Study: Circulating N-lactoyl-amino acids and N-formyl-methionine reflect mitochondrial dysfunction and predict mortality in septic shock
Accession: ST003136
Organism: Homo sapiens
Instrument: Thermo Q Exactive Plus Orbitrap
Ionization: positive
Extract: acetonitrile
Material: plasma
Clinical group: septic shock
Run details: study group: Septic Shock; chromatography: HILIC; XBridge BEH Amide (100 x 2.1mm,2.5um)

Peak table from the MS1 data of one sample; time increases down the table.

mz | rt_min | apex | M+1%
918.668 | 2.95 | 4.5e4 | -
810.600 | 2.95 | 4.5e4 | -
451.351 | 2.95 | 4.3e4 | -
154.061 | 2.97 | 1.1e6 | 6
286.103 | 2.97 | 9.3e5 | 12
582.245 | 2.97 | 4.7e5 | -
112.051 | 2.97 | 4.1e5 | -
430.295 | 2.97 | 3.7e5 | 31
339.268 | 2.97 | 2.6e5 | 33
283.104 | 2.97 | 2.4e5 | -
308.085 | 2.97 | 2.2e5 | -
269.090 | 2.97 | 2.0e5 | -
614.887 | 2.97 | 1.9e5 | 46
449.337 | 2.97 | 1.9e5 | -
636.398 | 2.97 | 1.8e5 | 65
658.411 | 2.97 | 1.8e5 | 68
118.065 | 2.97 | 1.8e5 | -
586.385 | 2.97 | 1.8e5 | 46
444.952 | 2.97 | 1.7e5 | 54
99.958 | 2.97 | 1.6e5 | -
105.070 | 2.97 | 1.6e5 | -
481.363 | 2.97 | 1.4e5 | 34
680.425 | 2.97 | 1.4e5 | 63
702.437 | 2.97 | 1.4e5 | 30
166.072 | 2.97 | 1.4e5 | -
734.438 | 2.97 | 1.3e5 | -
480.277 | 2.97 | 1.3e5 | -
430.277 | 2.97 | 1.0e5 | -
100.069 | 2.97 | 9.4e4 | -
158.081 | 2.97 | 9.2e4 | -
133.101 | 2.97 | 8.8e4 | -
112.578 | 2.97 | 7.4e4 | -
108.076 | 2.97 | 7.2e4 | -
285.064 | 2.97 | 7.0e4 | -
115.054 | 2.97 | 6.9e4 | -
331.129 | 2.97 | 6.8e4 | -
965.613 | 2.97 | 6.8e4 | 62
131.086 | 2.97 | 6.8e4 | -
109.076 | 2.97 | 6.4e4 | -
615.245 | 2.97 | 6.4e4 | -
